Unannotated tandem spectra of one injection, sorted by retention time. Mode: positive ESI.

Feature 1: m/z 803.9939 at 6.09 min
784.5732 418
783.5698 999
782.5649 889
758.5677 48
745.4783 209
621.4855 210
185.0768 68
184.0739 588

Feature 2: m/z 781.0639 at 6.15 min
763.6148 30
762.5880 139
761.5765 479
760.5735 708
759.5744 502
758.5674 916
745.4729 99
722.4802 359
721.4793 421
621.4817 74
598.4910 316
597.4858 399
576.5079 89
575.5057 134
186.0773 62
185.0762 107
184.0737 999
146.9817 81

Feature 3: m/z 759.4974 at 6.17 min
757.1493 163
576.5079 22
497.3421 41
496.3401 30
185.0749 371
184.9608 52
184.8559 34
184.0726 999
125.0002 101
86.0980 44

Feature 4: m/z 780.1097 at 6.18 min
760.5746 545
759.5716 999
758.5685 610
721.4778 242
597.4835 196
575.5048 47
185.0757 55
184.0728 493
146.9809 25

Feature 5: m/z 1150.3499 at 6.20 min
1150.3405 146
784.5809 157
783.5694 450
782.5659 520
781.5555 135
780.5481 81
761.5886 27
761.5664 24
760.5754 296
759.5710 933
758.5681 999
184.0728 140

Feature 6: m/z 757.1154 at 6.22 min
755.1611 28
185.0773 130
184.0733 999
125.0013 72

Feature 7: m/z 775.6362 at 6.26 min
775.6301 999
766.6038 11
765.5802 25
764.5637 20
759.5864 23
758.6099 12
758.5672 104
757.6130 50
749.5494 11
746.5668 20
692.5438 12
634.5295 305
633.5198 23
465.3510 16
437.3163 26
384.2615 8
184.0728 355
125.0016 7

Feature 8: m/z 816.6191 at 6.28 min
808.5802 303
784.5828 21
758.5703 999
631.5560 29
184.0738 436

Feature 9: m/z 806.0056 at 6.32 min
803.9915 36
786.5905 440
785.5864 974
784.5831 720
747.5716 43
747.4883 662
623.5019 427
601.5158 103
185.0770 47
184.0733 999
146.9810 40
125.0000 21

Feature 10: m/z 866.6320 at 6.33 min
866.6299 297
808.5847 999
606.5529 48
184.0732 103

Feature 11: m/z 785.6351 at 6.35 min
783.0831 173
602.5199 24
523.3600 25
185.0757 392
184.9662 23
184.0735 999
125.0007 97
86.0985 39

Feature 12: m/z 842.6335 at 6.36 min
842.6334 272
784.5857 999
184.0738 118

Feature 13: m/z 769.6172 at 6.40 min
752.5495 90
628.5267 25
580.5361 999
579.5322 113
184.0730 35

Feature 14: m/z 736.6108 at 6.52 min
734.2289 42
186.0783 184
185.0770 421
184.0738 999
125.0002 30

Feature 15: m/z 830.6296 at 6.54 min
772.5846 999
771.4886 65
743.5763 104
647.5014 44
184.0730 143

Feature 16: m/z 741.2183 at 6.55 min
734.5742 59
682.4956 75
681.5060 56
601.5006 71
600.5360 59
600.5027 999
599.5060 76
203.1874 21
184.0684 81

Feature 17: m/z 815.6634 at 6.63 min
759.5699 999
758.5692 117
757.6210 121
756.4921 34
630.5527 68
186.0800 25
185.0742 54
184.0725 549

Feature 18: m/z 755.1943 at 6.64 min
749.5132 32
614.5192 999
613.5005 181
586.5413 57
572.5125 28
468.3050 26
361.2765 87
327.2880 117
184.0698 32

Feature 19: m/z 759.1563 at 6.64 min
186.0776 32
185.0767 174
184.0733 999
124.9992 27

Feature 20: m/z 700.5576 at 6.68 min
682.5167 41
559.5092 311
460.2822 85
364.2625 511
337.2748 999
279.2691 43
266.2852 36

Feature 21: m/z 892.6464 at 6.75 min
834.6031 999
832.5775 270
832.5560 377
811.5923 181
810.6232 96
810.5931 266
809.6470 192
809.5911 160
794.6936 126
792.6629 379
608.3512 83
608.3181 111
550.5393 105
526.3383 287
526.3193 214
506.3559 328
264.2625 73
184.0724 261

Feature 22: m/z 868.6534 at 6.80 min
868.6520 209
810.6011 999
184.0735 113

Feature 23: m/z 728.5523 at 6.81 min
728.5524 999
710.5926 113
587.5375 710
548.5369 49
392.2828 19
391.2825 30
390.2795 16
339.2820 25
338.2769 48
337.2716 34
264.2701 15
236.2357 21

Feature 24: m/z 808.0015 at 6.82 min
788.6063 469
787.6015 999
786.6009 829
749.5082 460
625.5155 317
603.5369 70
185.0762 50
184.0732 490
146.9819 27

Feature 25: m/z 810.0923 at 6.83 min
808.5840 24
808.0130 41
786.6000 21
184.0733 999
125.0002 29

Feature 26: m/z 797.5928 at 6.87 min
795.0748 31
787.6022 59
786.5997 720
749.5079 98
628.5373 32
625.5167 65
608.5676 196
185.0765 142
184.0735 999

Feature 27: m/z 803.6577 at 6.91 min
803.6558 999
745.5911 725
744.5867 53
743.5771 20
720.5804 16
413.2657 29
185.0768 20
184.0730 229

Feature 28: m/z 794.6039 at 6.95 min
794.5955 999
653.5494 464
184.0735 143

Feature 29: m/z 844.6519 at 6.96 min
786.6006 999
745.5585 50
604.5391 40
184.0732 130

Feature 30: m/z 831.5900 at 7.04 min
831.5922 999
813.6556 9
813.6194 31
812.6072 21
773.6185 133
772.5975 17
772.5539 34
758.5856 15
746.6014 10
744.6123 13
744.5812 53
689.4581 21
648.5590 11
629.5524 15
528.3434 46
506.3619 40
185.0757 14
184.0739 98

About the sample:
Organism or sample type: Homo sapiens
Material: plasma
Treatment: peak exercise
Method: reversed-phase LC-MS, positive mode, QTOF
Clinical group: healthy control
Data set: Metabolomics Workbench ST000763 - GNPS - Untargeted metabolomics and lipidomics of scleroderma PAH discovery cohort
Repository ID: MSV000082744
